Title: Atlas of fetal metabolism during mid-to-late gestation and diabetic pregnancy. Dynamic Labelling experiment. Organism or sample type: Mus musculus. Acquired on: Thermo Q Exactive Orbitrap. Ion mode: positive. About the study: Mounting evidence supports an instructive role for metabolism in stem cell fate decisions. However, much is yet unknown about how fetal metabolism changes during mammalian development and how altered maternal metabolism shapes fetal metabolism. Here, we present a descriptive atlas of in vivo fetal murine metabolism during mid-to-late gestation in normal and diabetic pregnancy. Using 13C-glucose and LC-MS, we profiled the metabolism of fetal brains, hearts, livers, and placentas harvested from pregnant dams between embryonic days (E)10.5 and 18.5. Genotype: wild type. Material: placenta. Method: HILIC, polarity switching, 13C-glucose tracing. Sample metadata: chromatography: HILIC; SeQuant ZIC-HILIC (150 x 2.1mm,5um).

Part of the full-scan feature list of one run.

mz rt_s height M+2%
235.0801 311 5.7e4 -
186.0760 311 4.7e4 -
213.1230 311 4.7e4 -
86.0605 311 3.5e4 -
112.1164 311 3.3e4 -
217.1177 311 3.1e4 -
112.1155 311 2.4e4 -
170.0960 311 2.4e4 -
163.1326 311 2.0e4 -
168.0654 311 1.8e4 -
147.0803 311 1.2e4 -
168.1018 311 8.7e3 -
124.1121 311 7.5e3 -
112.1191 311 5.7e3 -
244.0788 314 7.5e4 -
162.0760 314 4.1e4 -
121.0397 314 3.3e4 -
120.0656 314 2.9e4 -
184.0715 314 2.8e4 -
194.1021 314 2.4e4 -
405.1990 314 2.2e4 -
158.0810 314 1.7e4 -
221.0919 314 1.7e4 -
391.9596 314 1.0e4 -
226.1799 314 7.9e3 -
124.0393 314 7.8e3 -
256.0581 314 7.3e3 -
140.0696 314 6.4e3 -
88.0762 318 9.9e4 -
266.0742 318 7.4e4 -
487.1771 318 6.6e4 -
455.1796 318 5.3e4 -
159.0763 318 5.3e4 -
111.0555 318 4.8e4 -
240.0949 318 4.4e4 -
120.0809 318 2.0e4 -
261.1206 318 1.6e4 -
113.0478 318 1.6e4 -
232.1175 318 1.4e4 -
170.9753 318 1.3e4 -
113.0599 318 1.2e4 -
322.1859 318 1.2e4 -
292.1748 318 1.2e4 -
245.1602 318 1.1e4 -
256.2629 318 1.1e4 -
159.0651 318 9.4e3 -
153.0909 318 9.3e3 -
144.9928 318 9.3e3 -
290.1589 318 8.6e3 -
180.0784 318 8.1e3 -
204.1340 321 7.1e4 -
174.9976 321 3.2e4 -
180.1017 321 2.6e4 -
175.1076 321 2.1e4 -
310.1389 321 2.0e4 -
154.0973 321 1.8e4 -
448.0852 321 1.8e4 -
221.1128 321 1.4e4 -
216.0293 321 1.4e4 -
192.1018 321 1.3e4 -
204.0437 321 1.3e4 -
111.0443 321 9.0e3 -
143.0395 321 8.6e3 -
127.0867 321 7.9e3 -
166.1072 321 6.2e3 -
194.0480 325 8.1e4 -
217.1067 325 4.5e4 -
294.1806 325 4.4e4 -
74.0243 325 3.8e4 -
236.0723 325 3.4e4 -
295.1281 325 3.3e4 -
274.1390 325 3.2e4 -
193.1332 325 2.7e4 -
146.0269 325 2.7e4 -
228.1228 325 2.4e4 -
257.1239 325 2.2e4 -
245.0763 325 1.8e4 -
144.1382 325 1.6e4 -
209.0554 325 1.6e4 -
172.1523 325 1.2e4 -
158.0270 325 1.1e4 -
226.1069 325 1.0e4 -
121.9663 325 9.8e3 -
117.0660 325 9.8e3 -
385.2544 325 7.4e3 -
155.0450 325 7.2e3 -
107.0858 325 6.9e3 -
203.1067 325 5.4e3 -
112.1082 328 3.1e4 -
230.1380 328 2.8e4 -
192.0865 328 1.3e4 -
102.1280 328 1.3e4 -
153.0406 328 1.2e4 -
129.1022 328 1.2e4 -
142.1225 328 1.1e4 -
339.3442 328 9.3e3 -
184.1329 328 8.3e3 -
114.1279 328 6.8e3 -
227.1388 328 5.1e3 -
193.0945 331 8.6e4 -
118.0907 331 8.1e4 -
212.1031 331 6.4e4 -
227.1134 331 5.5e4 -
196.0967 331 4.6e4 -
175.0711 331 4.0e4 -
212.1085 331 3.6e4 -
158.0446 331 3.4e4 -
200.1213 331 3.4e4 -
109.0763 331 3.3e4 -
500.2952 331 3.1e4 -
190.0125 331 3.0e4 -
125.1073 331 2.9e4 -
118.0920 331 2.8e4 -
121.0318 331 2.6e4 -
304.1747 331 2.3e4 -
217.1539 331 2.2e4 -
175.0224 331 1.9e4 -
212.0778 331 1.9e4 -
220.1327 331 1.8e4 -
197.0531 331 1.8e4 -
445.1377 331 1.7e4 -
150.0774 331 1.6e4 -
196.0633 331 1.3e4 -
159.1127 331 1.2e4 -
80.0500 331 1.1e4 -
500.8889 331 8.5e3 -
341.1731 331 7.8e3 -
245.1490 331 7.8e3 -
170.1285 331 5.6e3 -
175.0900 331 5.5e3 -
286.2733 331 4.8e3 -
81.0452 334 9.1e4 -
162.0499 334 9.0e4 -
84.0813 334 7.3e4 -
213.0940 334 6.8e4 -
172.1159 334 6.6e4 -
222.0968 334 5.1e4 -
120.0905 334 4.9e4 -
198.1235 334 4.8e4 -
96.0812 334 4.0e4 -
313.1749 334 3.5e4 -
216.0979 334 3.1e4 -
257.0738 334 2.8e4 -
244.1110 334 2.0e4 -
356.2168 334 1.7e4 -
98.9845 334 1.6e4 -
125.0710 334 1.6e4 -
171.0895 334 1.6e4 -
373.1366 334 1.5e4 -
396.1672 334 1.4e4 -
422.1828 334 1.2e4 -
154.1337 334 1.1e4 -
103.0505 334 1.1e4 -
314.1459 334 1.0e4 -
174.0760 334 1.0e4 -
237.1954 334 8.6e3 -
188.1026 334 7.2e3 -
244.1175 334 6.5e3 -
225.1230 334 6.5e3 -
155.0701 334 5.1e3 -
216.1226 338 1.1e5 -
288.2024 338 7.8e4 -
237.1430 338 4.3e4 -
260.1963 338 3.8e4 -
158.1175 338 3.8e4 -
119.0837 338 3.5e4 -
155.0102 338 3.0e4 -
147.0473 338 2.5e4 -
292.0348 338 1.8e4 -
212.1113 338 1.7e4 -
145.0970 338 1.4e4 -
212.1277 338 1.2e4 -
145.1051 338 1.2e4 -
123.0804 338 1.2e4 -
137.0960 338 1.1e4 -
294.0319 338 9.5e3 -
280.1206 338 9.1e3 -
124.0506 338 8.7e3 -
380.1728 338 8.2e3 -
200.1280 338 7.9e3 -
515.9859 338 7.3e3 -
122.0601 338 6.6e3 -
112.1055 338 5.8e3 -
194.1021 341 5.4e4 -
262.0905 341 3.5e4 -
116.1434 341 3.2e4 -
177.0869 341 1.4e4 -
224.1125 344 1.1e5 10
230.1327 344 4.4e4 -
128.1071 344 1.1e4 -
298.0961 344 9.3e3 -
130.1590 347 1.2e5 -
246.0947 347 3.8e4 -
378.1320 347 2.5e4 -
206.1023 347 2.1e4 -
215.1388 347 2.0e4 -
240.0950 347 1.8e4 -
74.0970 347 1.5e4 -
252.1144 347 1.5e4 -
290.2681 347 1.2e4 -
198.0427 347 1.1e4 -
88.0762 351 9.7e4 -
90.0918 351 7.3e4 -
120.0841 351 5.5e4 -
457.1894 351 5.4e4 -
218.1133 351 3.5e4 -
589.1705 351 2.9e4 -
371.1215 351 2.9e4 -
328.0620 351 2.4e4 -
176.0915 351 2.1e4 -
498.2789 351 2.1e4 -
98.0604 351 2.0e4 -
156.1019 351 1.8e4 -
104.1073 351 1.5e4 -
416.0270 351 1.2e4 -
219.1740 351 1.2e4 -
382.8756 351 1.2e4 -
113.0712 351 1.2e4 -
200.1028 351 1.1e4 -
183.1013 351 1.0e4 -
239.1478 351 7.0e3 -
116.0647 354 1.2e5 64
116.0634 354 6.6e4 -
245.1239 354 4.3e4 -
175.0574 354 4.2e4 -
116.0620 354 3.6e4 -
116.0879 354 3.3e4 -
126.1026 354 3.1e4 -
435.2078 354 2.6e4 -
517.1671 354 2.4e4 -
115.9705 354 2.1e4 -
113.1093 354 1.9e4 -
106.0865 354 1.8e4 -
217.1261 354 1.6e4 -
111.1172 354 1.5e4 -
172.0965 354 1.4e4 -
111.0807 354 1.2e4 -
222.1121 354 1.1e4 -
80.0211 354 9.3e3 -
95.0608 357 1.1e5 -
152.0705 357 5.3e4 -
126.0912 357 5.1e4 -
211.1048 357 5.0e4 -
107.0706 357 1.3e4 -
100.0760 360 1.2e5 -
174.1485 360 1.0e5 -
231.1699 360 9.6e4 -
217.1179 360 6.4e4 -
786.1625 360 6.2e4 -
109.1015 360 6.1e4 -
261.1439 360 4.6e4 -
128.0706 360 3.7e4 -
91.0547 360 2.3e4 -
243.1335 360 1.6e4 -
166.0861 363 1.0e5 -
172.1330 363 9.2e4 -
134.0811 363 9.2e4 -
229.1542 363 6.9e4 -
229.1178 363 6.5e4 -
279.0927 363 5.6e4 -
258.1329 363 3.0e4 -
162.0747 370 1.1e5 -
81.0175 373 1.1e5 -
85.0288 373 1.1e5 -
85.0256 376 9.8e4 -
95.0859 379 9.1e4 -
129.0659 384 9.2e4 -
156.1022 388 5.4e4 -
118.0653 388 2.9e4 -
212.1032 390 1.0e5 -
180.0865 390 9.9e4 -
109.1014 390 5.8e4 -
270.1191 390 4.2e4 -
318.9387 390 3.4e4 -
472.2386 390 3.0e4 -
142.0862 390 3.0e4 -
182.0811 390 2.0e4 -
163.1327 390 1.9e4 -
96.9222 390 1.8e4 -
213.1232 390 1.7e4 -
397.2285 390 1.7e4 -
113.1093 390 1.7e4 -
152.0567 390 1.5e4 -
228.0532 390 1.1e4 -
109.0651 390 1.1e4 -
100.0397 390 8.1e3 -
210.0971 394 1.1e5 -
181.0331 394 1.1e5 -
276.1437 394 9.6e4 -
269.0392 394 8.3e4 -
198.0971 394 7.2e4 -
129.0547 394 6.6e4 -
163.0600 394 6.3e4 -
80.9484 394 5.8e4 -
344.0903 394 5.2e4 -
228.1073 394 4.4e4 -
192.0499 394 4.3e4 -
302.0702 394 4.0e4 -
204.0864 394 3.9e4 -
175.0600 394 3.9e4 -
111.0444 394 3.8e4 -
98.9846 394 3.8e4 -
334.1390 394 3.8e4 -
144.0655 394 3.7e4 -
157.0495 394 3.7e4 -
241.1541 394 3.6e4 -
174.0396 394 3.6e4 -
97.0288 394 3.1e4 -
138.0549 394 2.8e4 -
112.1164 394 2.8e4 -
309.0412 394 2.7e4 -
234.1079 394 2.4e4 -
178.1225 394 2.2e4 -
207.1081 394 2.1e4 -
125.1074 394 2.1e4 -
82.9454 394 2.0e4 -
130.0499 394 2.0e4 -
283.1649 394 1.9e4 -
145.0494 394 1.9e4 -
190.0346 394 1.9e4 -
172.0967 394 1.7e4 -
148.0603 394 1.7e4 -
136.0757 394 1.7e4 -
215.0765 394 1.6e4 -
173.1171 394 1.6e4 -
163.0711 394 1.4e4 -
127.0390 394 1.2e4 -
137.0961 394 1.1e4 -
196.0806 394 1.1e4 -
256.2629 394 1.1e4 -
126.0550 394 1.1e4 -
165.0545 394 1.1e4 -
263.0815 394 1.0e4 -
391.9597 394 1.0e4 -
188.0917 394 1.0e4 -
169.0858 394 9.8e3 -
314.1460 394 8.8e3 -
139.0753 394 8.3e3 -
213.1595 394 8.3e3 -
121.1013 394 7.8e3 -
204.0978 397 1.2e5 -
127.0503 397 1.2e5 -
88.0762 397 1.1e5 -
292.0351 397 5.7e4 -
222.0969 397 3.1e4 -
384.1491 397 2.1e4 -
186.0761 397 2.1e4 -
264.1074 397 2.0e4 -
230.1136 397 1.8e4 -
150.0266 397 1.5e4 -
143.0815 397 1.3e4 -
159.0764 397 1.3e4 -
188.1282 397 1.3e4 -
434.0377 397 9.8e3 -
187.0711 397 9.0e3 -
102.0551 400 9.7e4 -
74.0603 400 4.1e4 -
237.0764 400 2.7e4 -
275.1344 400 2.1e4 -
249.0366 400 1.8e4 -
112.1077 400 1.7e4 -
116.1072 400 1.6e4 -
396.9154 400 1.5e4 -
107.0705 400 1.2e4 -
239.1490 400 1.2e4 -
186.0870 400 1.0e4 -
241.1290 403 1.1e5 -
406.1311 403 1.0e5 -
102.1281 403 4.5e4 -
112.1083 403 2.9e4 -
405.1989 403 2.7e4 -
202.0681 403 2.5e4 -
206.0627 403 1.7e4 -
232.0429 403 1.7e4 -
117.0660 403 1.4e4 -
187.0600 403 1.3e4 -
114.1190 403 1.2e4 -
112.0508 403 1.2e4 -
422.1046 403 1.1e4 -
144.9821 407 6.1e4 -
286.1391 407 4.9e4 -
204.1229 407 4.9e4 -
132.1019 407 4.6e4 -
223.0806 407 3.8e4 -
423.1819 407 3.6e4 -
146.9803 407 2.9e4 -
280.2630 407 2.7e4 -
279.0472 407 2.7e4 -
283.2821 407 2.6e4 -
219.0972 407 2.0e4 -
126.0914 407 1.9e4 -
144.9929 407 1.8e4 -
474.1598 407 1.7e4 -
257.1242 407 1.6e4 -
158.1174 407 1.4e4 -
123.0441 407 1.3e4 -
199.1693 407 1.3e4 -
440.2046 407 1.2e4 -
121.9662 407 1.2e4 -
212.0732 407 1.1e4 -
